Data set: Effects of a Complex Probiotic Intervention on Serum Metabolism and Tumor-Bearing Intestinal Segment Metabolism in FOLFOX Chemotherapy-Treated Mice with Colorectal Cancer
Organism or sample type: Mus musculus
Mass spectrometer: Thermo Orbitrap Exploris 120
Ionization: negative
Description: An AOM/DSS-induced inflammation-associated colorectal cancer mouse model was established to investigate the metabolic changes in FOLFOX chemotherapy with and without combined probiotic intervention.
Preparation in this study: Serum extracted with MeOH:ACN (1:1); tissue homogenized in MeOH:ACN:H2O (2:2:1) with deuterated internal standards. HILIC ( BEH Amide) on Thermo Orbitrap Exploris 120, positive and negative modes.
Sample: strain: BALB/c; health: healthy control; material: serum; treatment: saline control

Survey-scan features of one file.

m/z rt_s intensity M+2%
514.283 111 2.3e5 -
817.576 111 2.3e5 -
566.345 111 2.2e5 -
552.282 111 2.2e5 -
147.029 111 1.8e5 -
325.078 111 1.7e5 -
295.227 111 1.7e5 -
151.006 111 1.3e6 -
1076.636 111 1.2e6 -
158.060 111 9.0e5 -
612.302 111 9.0e5 30
604.233 111 6.6e5 70
217.061 111 6.5e5 -
155.001 111 6.0e5 -
262.059 111 5.2e5 -
590.254 111 5.0e5 -
576.329 111 4.5e5 -
712.331 111 3.9e5 -
494.323 111 3.7e5 -
615.277 111 3.5e5 -
959.642 111 3.4e5 -
564.329 111 3.0e5 -
624.423 111 3.0e5 -
570.337 111 2.6e5 -
163.039 111 1.9e5 -
95.025 111 1.2e5 -
636.347 112 2.0e6 -
462.297 112 2.0e6 -
1019.606 112 1.3e6 27
652.320 112 9.8e5 -
995.607 112 9.8e5 -
156.990 112 7.9e5 -
282.251 112 7.4e5 -
226.082 112 6.9e5 -
231.076 112 5.6e5 -
636.420 112 5.2e5 -
537.328 112 4.4e5 -
628.278 112 4.3e5 -
613.381 112 3.6e5 -
659.510 112 3.6e5 -
297.206 112 3.0e5 -
975.638 112 2.7e5 -
286.103 112 2.7e5 -
172.957 112 2.5e5 -
325.088 112 2.1e5 -
154.036 112 1.8e5 -
229.064 112 1.8e5 -
138.587 112 1.7e5 -
197.092 112 1.5e5 -
277.082 113 1.2e6 -
1099.625 113 9.2e5 -
630.374 113 6.1e5 -
123.901 113 6.0e5 -
599.367 113 5.6e5 -
588.360 113 4.7e5 -
99.008 113 4.4e5 -
1043.606 113 4.2e5 -
156.066 113 3.9e5 -
450.298 113 3.8e5 -
528.284 113 3.7e5 -
327.231 113 3.5e5 -
541.330 113 3.4e5 -
1067.677 113 2.9e5 -
572.347 113 2.0e6 37
628.322 113 1.6e6 -
777.572 113 1.5e6 -
1098.685 113 1.4e6 -
1073.624 113 1.2e6 -
1145.681 113 9.7e5 -
684.346 113 9.5e5 -
1023.636 113 7.5e5 -
552.307 113 7.4e5 -
598.370 113 6.1e5 -
482.313 113 5.9e5 -
708.348 113 5.8e5 -
248.095 113 5.7e5 -
520.245 113 2.7e5 -
86.024 113 2.3e5 -
106.041 113 2.1e5 -
102.038 113 2.0e5 -
466.292 113 1.7e5 -
1045.619 113 1.5e5 -
664.379 114 1.6e6 -
604.322 114 1.5e6 -
1103.659 114 1.2e6 -
680.352 114 8.8e5 -
870.554 114 7.9e5 -
594.374 114 7.1e5 -
612.384 114 6.6e5 -
610.371 114 5.3e5 -
109.040 114 3.3e5 -
304.235 114 2.2e5 -
606.374 115 2.1e6 -
565.360 115 9.7e5 -
98.024 115 8.8e5 -
176.038 115 8.3e5 -
897.539 115 1.7e6 -
293.175 115 1.1e6 -
867.537 115 9.7e5 -
1079.668 115 9.3e5 -
1123.691 115 8.3e5 -
219.174 115 4.3e5 -
506.324 116 1.7e6 -
221.640 116 1.5e6 -
967.547 116 1.5e6 -
73.029 116 5.6e5 -
283.067 116 4.0e5 -
600.328 117 9.4e5 -
88.004 117 3.0e5 -
114.056 117 2.7e5 -
782.493 117 1.3e6 -
275.022 117 8.4e5 -
596.425 117 7.5e5 -
544.315 117 6.5e5 -
855.498 118 1.2e6 -
249.087 118 1.1e6 -
280.235 118 9.3e5 -
119.298 118 9.0e5 -
566.344 118 8.1e5 -
564.329 118 6.8e5 -
1054.657 118 5.1e5 -
298.069 118 3.2e5 -
177.039 118 2.7e5 -
537.329 119 1.7e6 -
576.329 119 1.5e6 -
297.096 119 1.0e6 -
810.524 119 9.8e5 -
494.322 119 8.2e5 -
191.019 119 5.2e5 -
119.409 119 5.0e5 -
215.013 119 2.4e5 -
116.631 119 1.6e6 -
116.742 119 8.5e5 -
138.587 119 8.5e5 -
904.563 119 7.7e5 -
103.035 119 6.4e5 -
133.050 119 6.2e5 -
1071.659 119 4.6e5 -
435.249 119 3.8e5 -
211.108 119 3.5e5 -
155.001 119 3.3e5 -
210.016 119 3.0e5 -
304.235 119 2.6e5 -
88.040 119 2.5e5 -
1052.644 120 2.0e6 -
831.499 120 1.9e6 -
652.321 120 1.6e6 -
256.235 120 1.6e6 -
568.395 120 1.3e6 -
119.034 120 1.2e6 -
409.234 120 1.1e6 -
1047.658 120 9.8e5 -
999.634 120 8.5e5 -
253.216 120 6.7e5 -
503.294 120 6.1e5 -
1035.655 120 5.7e5 -
158.081 120 4.5e5 -
136.891 120 4.3e5 -
128.035 120 4.2e5 -
186.087 120 3.6e5 -
327.232 120 3.6e5 -
132.867 120 2.6e5 -
807.499 121 1.7e6 -
494.359 121 1.7e6 -
117.055 121 1.1e6 -
498.260 121 1.1e6 -
528.285 121 6.7e5 -
201.025 121 4.5e5 -
106.041 121 3.2e5 -
134.865 121 2.7e5 -
87.045 121 2.6e5 -
130.087 121 1.7e5 -
233.154 121 1.5e5 -
466.293 121 1.6e6 -
516.283 121 4.8e5 -
811.528 121 4.6e5 -
151.061 121 3.9e5 -
631.251 121 2.6e5 -
588.258 121 2.4e5 -
604.233 121 2.2e5 -
187.097 121 1.7e5 -
953.559 122 2.0e6 -
929.559 122 1.7e6 -
947.605 122 1.2e6 -
561.254 122 1.0e6 -
588.289 122 1.0e6 -
516.321 122 1.0e6 -
171.027 122 8.7e5 -
534.235 122 8.4e5 -
543.339 122 8.4e5 -
92.034 122 7.8e5 -
570.339 122 6.9e5 -
604.263 122 6.7e5 -
582.340 122 6.2e5 -
577.228 122 6.2e5 -
329.168 122 5.8e5 -
617.272 122 5.1e5 -
539.272 122 4.2e5 -
529.288 122 4.2e5 -
275.057 122 3.6e5 -
